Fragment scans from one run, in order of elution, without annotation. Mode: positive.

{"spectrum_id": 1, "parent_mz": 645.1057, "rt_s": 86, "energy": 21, "msms": [[459.524,100],[326.316,85],[235.125,82],[144.017,81],[70.918,79],[221.970,78],[519.412,78],[109.100,77],[524.215,74],[480.763,74],[306.187,73],[116.949,71],[139.124,69],[71.032,69]]}

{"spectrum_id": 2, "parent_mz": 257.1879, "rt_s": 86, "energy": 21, "msms": [[80.948,100],[257.188,59],[82.945,40],[198.862,28],[140.903,22],[138.907,19],[196.864,9],[242.965,7],[124.033,7],[118.038,6]]}

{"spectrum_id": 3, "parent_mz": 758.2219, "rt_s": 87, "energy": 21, "msms": [[758.221,100],[299.062,29],[429.088,18],[359.029,16],[415.037,15],[281.051,12],[355.070,10],[239.095,9],[503.106,9],[221.085,7],[149.045,5],[225.043,4],[341.017,4],[167.056,3],[295.103,3],[236.779,3],[464.182,3],[457.788,3],[312.992,2]]}

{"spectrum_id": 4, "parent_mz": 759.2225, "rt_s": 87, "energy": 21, "msms": [[759.222,100],[299.062,20],[430.091,9],[300.062,9],[360.029,9],[281.051,9],[356.071,8],[504.109,8],[359.028,7],[429.089,6],[149.045,6],[342.018,6],[355.071,6],[239.095,5],[416.035,5],[503.104,4],[415.036,4],[221.084,4],[225.044,4],[282.052,4],[88.020,3],[219.994,3],[429.471,3]]}

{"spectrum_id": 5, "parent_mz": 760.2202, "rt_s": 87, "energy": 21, "msms": [[760.219,100],[299.062,14],[300.062,10],[361.027,7],[301.060,7],[359.029,6],[505.106,6],[149.045,6],[417.034,6],[281.052,6],[221.084,6],[431.089,6],[283.050,5],[341.019,5],[360.029,5],[548.610,5],[650.996,5],[356.071,5],[575.940,5],[222.085,5],[151.041,4],[352.336,4],[355.072,4],[138.064,4]]}

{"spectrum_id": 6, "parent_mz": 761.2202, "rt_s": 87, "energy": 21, "msms": [[761.221,100],[203.085,62],[546.614,15],[169.020,11],[548.611,11],[418.039,10],[299.063,10],[736.018,9],[225.043,9],[237.878,9],[256.039,9]]}

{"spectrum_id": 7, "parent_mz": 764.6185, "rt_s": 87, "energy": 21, "msms": [[203.085,100],[550.609,32],[494.057,20],[450.010,19]]}

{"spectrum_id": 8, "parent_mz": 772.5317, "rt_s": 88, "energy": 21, "msms": [[203.086,100],[666.525,80],[664.526,30],[432.690,27],[221.083,23],[153.185,20],[628.913,19],[192.816,19],[289.285,19],[591.006,18],[80.948,18],[422.379,17]]}

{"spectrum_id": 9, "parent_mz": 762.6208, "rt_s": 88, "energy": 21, "msms": [[203.085,100],[548.610,30],[507.108,22],[650.422,21],[249.951,19],[695.256,17],[620.608,16],[305.364,16]]}

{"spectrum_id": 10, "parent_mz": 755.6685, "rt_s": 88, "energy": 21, "msms": [[370.881,100],[97.059,93],[441.059,91],[260.090,89]]}

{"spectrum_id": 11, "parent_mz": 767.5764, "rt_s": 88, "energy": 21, "msms": [[606.572,100],[608.567,99],[717.177,56],[380.095,51],[80.885,49],[546.612,47],[684.369,44]]}

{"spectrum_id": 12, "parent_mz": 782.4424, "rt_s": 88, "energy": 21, "msms": [[782.443,100],[432.694,20],[256.821,16],[548.612,14],[490.652,13],[430.696,12],[434.692,10],[374.735,10],[372.738,8],[488.655,8],[254.825,8],[258.818,7],[550.611,6],[112.896,5],[198.863,5],[556.388,5],[234.925,5],[598.572,4],[105.923,4],[95.862,4],[150.045,4]]}

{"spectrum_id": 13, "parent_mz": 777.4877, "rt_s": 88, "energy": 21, "msms": [[724.482,100],[254.824,39],[372.740,36],[430.698,33],[256.821,33],[289.946,20]]}

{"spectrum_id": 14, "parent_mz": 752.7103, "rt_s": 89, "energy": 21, "msms": [[202.090,100],[80.948,68],[514.432,65],[220.230,64],[256.114,63],[578.442,59],[286.853,55],[261.260,54],[380.213,54]]}

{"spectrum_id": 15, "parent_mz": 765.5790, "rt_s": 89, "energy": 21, "msms": [[606.568,100],[203.933,33],[370.304,30],[284.943,29],[87.089,28],[257.174,25]]}

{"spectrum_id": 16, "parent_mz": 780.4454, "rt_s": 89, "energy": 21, "msms": [[780.445,100],[203.085,36],[430.696,21],[432.693,19],[256.820,15],[548.610,14],[372.738,14],[488.654,13],[370.741,11],[546.613,9],[428.700,8],[254.825,8],[196.865,7],[726.486,7],[490.653,7],[705.171,7],[440.116,6],[622.992,6],[610.061,6],[472.376,6],[717.204,6],[608.976,6],[612.762,6]]}

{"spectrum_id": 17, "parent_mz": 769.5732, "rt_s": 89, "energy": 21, "msms": [[608.568,100],[606.569,53],[557.786,45],[517.114,44],[624.040,39],[623.955,38],[169.087,37],[94.917,36],[160.099,35]]}

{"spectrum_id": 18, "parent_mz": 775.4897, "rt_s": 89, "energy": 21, "msms": [[722.486,100],[149.010,27],[337.011,23],[128.878,23],[331.079,22],[128.939,22],[256.820,21],[766.892,21],[254.825,20],[566.707,20],[535.380,19],[512.434,19],[135.094,18],[210.187,17]]}

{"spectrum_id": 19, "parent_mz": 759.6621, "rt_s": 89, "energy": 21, "msms": [[299.061,100],[300.062,67],[221.085,51],[359.029,50],[281.052,46],[504.106,44],[149.045,40],[415.037,39],[355.070,38],[430.089,35],[429.089,33],[416.038,31],[360.029,31],[356.070,26],[239.095,26],[505.108,25],[225.043,23],[240.097,21],[282.052,21],[341.018,20],[342.018,19],[503.106,17],[301.060,17],[600.230,16],[560.346,16],[466.446,15],[560.409,13]]}

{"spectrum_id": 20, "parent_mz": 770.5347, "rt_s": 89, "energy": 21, "msms": [[664.528,100],[662.530,45],[430.696,35],[134.174,31],[625.048,31],[762.090,30],[93.039,27],[106.906,27],[496.951,25]]}

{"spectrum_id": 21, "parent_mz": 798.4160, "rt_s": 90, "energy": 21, "msms": [[798.417,100],[203.085,26],[96.922,15],[388.713,13],[448.667,13],[446.671,12],[564.584,11],[272.795,8],[390.710,7],[214.836,7],[98.919,7],[112.896,6],[566.583,5],[274.792,5],[330.753,5]]}

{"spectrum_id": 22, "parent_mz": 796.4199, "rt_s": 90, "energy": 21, "msms": [[796.419,100],[203.086,29],[96.922,26],[446.670,15],[388.712,12],[270.798,12],[448.668,11],[386.715,8],[272.795,7],[254.823,7],[390.708,7],[328.756,7],[444.673,6],[680.502,6],[445.125,6],[564.584,5],[277.254,5],[189.243,5]]}

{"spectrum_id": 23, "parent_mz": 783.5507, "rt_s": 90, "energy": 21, "msms": [[202.090,100],[622.546,93],[624.537,79],[552.600,64],[293.978,58],[116.843,57],[398.242,55],[462.940,53],[199.838,51]]}

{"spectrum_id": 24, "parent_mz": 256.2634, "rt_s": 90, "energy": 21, "msms": [[256.263,100],[80.948,13],[194.009,7],[203.085,6],[82.945,4],[198.862,3],[138.907,2],[140.903,2],[154.839,1],[100.069,1]]}

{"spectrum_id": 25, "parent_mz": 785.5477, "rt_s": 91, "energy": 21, "msms": [[203.086,100],[680.503,20],[624.542,19],[582.421,18],[418.282,15],[180.883,15],[420.313,14],[119.115,14],[104.958,13]]}

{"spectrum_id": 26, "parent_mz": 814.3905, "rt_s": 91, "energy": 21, "msms": [[814.390,100],[112.896,38],[114.893,16],[580.557,14],[96.922,10],[288.768,9],[522.601,8],[446.672,7],[698.475,7],[448.666,6],[304.230,5],[318.997,5],[112.045,5],[172.201,4],[154.123,4]]}

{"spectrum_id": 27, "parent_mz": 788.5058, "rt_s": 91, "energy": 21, "msms": [[682.502,100],[680.504,100],[564.583,57],[291.142,56],[226.007,56],[222.813,51],[110.080,50],[335.115,50],[103.847,49],[210.887,49],[94.935,48],[151.982,47]]}

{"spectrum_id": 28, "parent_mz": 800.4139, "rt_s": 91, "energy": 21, "msms": [[800.413,100],[96.922,24],[390.709,11],[448.668,10],[694.479,8],[450.662,8],[272.795,7],[392.708,7],[112.896,7],[566.583,6],[354.967,6],[588.672,6],[568.580,6],[98.919,6],[719.228,6],[654.384,5],[479.557,5],[446.665,5],[395.082,5],[283.804,5],[353.707,5]]}

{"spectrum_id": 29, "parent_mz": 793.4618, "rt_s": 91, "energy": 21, "msms": [[740.458,100],[203.085,80],[738.456,26],[386.716,18],[378.805,17],[286.777,17],[130.983,16],[357.962,15],[777.711,14],[123.896,14],[113.010,14]]}

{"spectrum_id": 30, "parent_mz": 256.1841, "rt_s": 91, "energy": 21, "msms": [[256.184,100],[80.948,13],[194.009,11],[82.945,5],[198.862,5],[98.932,2],[99.123,2],[83.069,2],[207.013,1],[168.107,1],[140.903,1],[111.999,1]]}

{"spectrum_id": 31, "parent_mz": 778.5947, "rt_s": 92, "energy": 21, "msms": [[732.687,100],[430.698,100],[488.655,99],[123.012,93],[122.145,86],[617.023,86],[361.054,86],[356.397,84],[686.354,83],[379.153,83],[212.804,82],[419.373,82],[142.060,81]]}

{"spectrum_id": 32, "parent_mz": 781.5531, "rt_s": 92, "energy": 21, "msms": [[622.541,100],[488.550,62],[697.708,57],[604.184,56],[358.312,55],[98.058,53]]}

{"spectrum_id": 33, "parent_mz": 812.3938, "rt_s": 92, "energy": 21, "msms": [[812.393,100],[112.896,39],[203.085,34],[96.922,12],[578.562,11],[114.893,7],[446.671,7],[420.798,6],[457.697,6],[597.854,6],[85.024,5],[810.855,5],[273.734,5],[427.278,5]]}

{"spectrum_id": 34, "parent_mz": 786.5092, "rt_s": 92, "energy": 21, "msms": [[203.085,100],[680.499,48],[112.896,25],[96.922,19],[105.966,18],[374.737,18],[515.935,17],[763.865,16],[456.948,15],[173.083,14]]}

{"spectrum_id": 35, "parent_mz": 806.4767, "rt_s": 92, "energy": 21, "msms": [[112.896,100],[700.475,80],[479.524,50],[129.917,36]]}

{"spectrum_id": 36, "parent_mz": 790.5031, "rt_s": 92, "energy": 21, "msms": [[112.896,100],[635.979,82],[435.250,71],[409.150,71],[640.939,69],[599.841,62],[592.111,60],[119.044,54]]}

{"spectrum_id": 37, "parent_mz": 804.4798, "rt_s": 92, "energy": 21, "msms": [[112.896,100],[698.470,56],[114.893,40],[345.230,33],[439.761,28],[752.432,28],[580.562,28],[539.259,27],[415.786,26],[288.292,26],[685.167,26],[256.253,24]]}

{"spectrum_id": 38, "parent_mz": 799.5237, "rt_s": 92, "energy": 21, "msms": [[112.896,100],[98.919,63],[450.664,55],[255.004,52],[552.366,47],[479.286,44]]}

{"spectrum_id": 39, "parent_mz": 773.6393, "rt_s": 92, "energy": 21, "msms": [[112.896,100],[688.223,83],[164.850,81],[140.172,79],[155.148,75],[300.022,74],[149.076,74],[155.139,65]]}

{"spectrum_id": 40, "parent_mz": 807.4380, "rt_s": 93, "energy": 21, "msms": [[754.432,100],[112.896,53],[269.225,20],[403.449,19],[118.016,17]]}

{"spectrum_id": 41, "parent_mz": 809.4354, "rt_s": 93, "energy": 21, "msms": [[756.434,100],[112.896,56],[522.598,38],[114.893,31],[754.434,24],[332.364,22],[226.271,21],[472.135,21],[736.434,21],[561.499,21],[96.922,20],[261.826,20],[339.975,20],[262.990,19]]}

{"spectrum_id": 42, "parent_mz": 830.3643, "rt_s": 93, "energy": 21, "msms": [[830.364,100],[112.896,43],[114.893,16],[288.767,11],[414.930,6],[278.304,6],[641.660,6],[134.828,6],[255.948,5]]}

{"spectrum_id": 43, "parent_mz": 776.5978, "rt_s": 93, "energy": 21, "msms": [[112.896,100],[396.746,91],[140.862,88],[544.133,80],[262.143,78],[343.750,75]]}

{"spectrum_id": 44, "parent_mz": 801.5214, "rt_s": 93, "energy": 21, "msms": [[203.086,100],[112.896,21],[91.877,18],[689.548,16],[117.956,16],[454.169,16],[413.717,15]]}

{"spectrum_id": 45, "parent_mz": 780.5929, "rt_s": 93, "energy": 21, "msms": [[470.424,100],[303.886,97],[620.542,96],[171.085,90],[372.736,88],[283.039,88],[125.102,87]]}

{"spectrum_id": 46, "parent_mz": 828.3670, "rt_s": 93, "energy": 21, "msms": [[828.367,100],[112.896,59],[114.893,14],[755.924,9],[409.116,8],[99.928,7],[395.370,7],[436.748,7],[177.027,7],[186.828,7],[122.936,7],[385.906,6]]}

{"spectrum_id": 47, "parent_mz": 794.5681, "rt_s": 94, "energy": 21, "msms": [[96.922,100],[444.673,80],[664.353,47],[386.713,44],[260.309,40],[173.909,38],[246.192,35],[402.430,35]]}

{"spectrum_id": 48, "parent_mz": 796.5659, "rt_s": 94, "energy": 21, "msms": [[96.922,100],[562.585,73],[448.666,56],[270.797,51],[195.189,50],[680.504,49],[112.896,47],[203.070,40],[388.712,40],[378.192,39],[418.734,39],[268.210,38],[218.885,36]]}

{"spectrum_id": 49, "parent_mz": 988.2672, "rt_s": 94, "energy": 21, "msms": [[814.390,100],[112.896,99],[988.273,72],[812.392,45],[114.893,38],[944.560,32],[413.222,32],[531.170,31],[166.203,31],[794.381,31],[680.935,31],[108.047,30],[214.243,28],[338.352,28],[737.616,28],[312.845,28],[574.818,28],[557.670,27],[226.275,26]]}

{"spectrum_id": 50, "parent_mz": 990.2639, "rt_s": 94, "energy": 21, "msms": [[112.896,100],[816.389,98],[990.265,71],[114.893,51],[812.389,43],[465.248,37],[392.763,37],[371.830,36],[404.496,35],[696.469,34],[348.134,29]]}

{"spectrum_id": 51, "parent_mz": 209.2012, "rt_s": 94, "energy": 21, "msms": [[209.201,100],[203.086,14],[82.945,3],[80.948,3],[153.091,2],[177.054,2],[126.939,2],[54.068,2]]}

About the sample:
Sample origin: Homo sapiens; human cytomegalovirus
MS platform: Thermo Orbitrap Exploris 240
Dose: 100 ug/mL
Treatment: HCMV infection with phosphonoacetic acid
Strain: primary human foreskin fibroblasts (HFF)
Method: positive mode, reversed phase C18
Time: 72 hours post infection
Material: cultured primary fibroblast cells
Study: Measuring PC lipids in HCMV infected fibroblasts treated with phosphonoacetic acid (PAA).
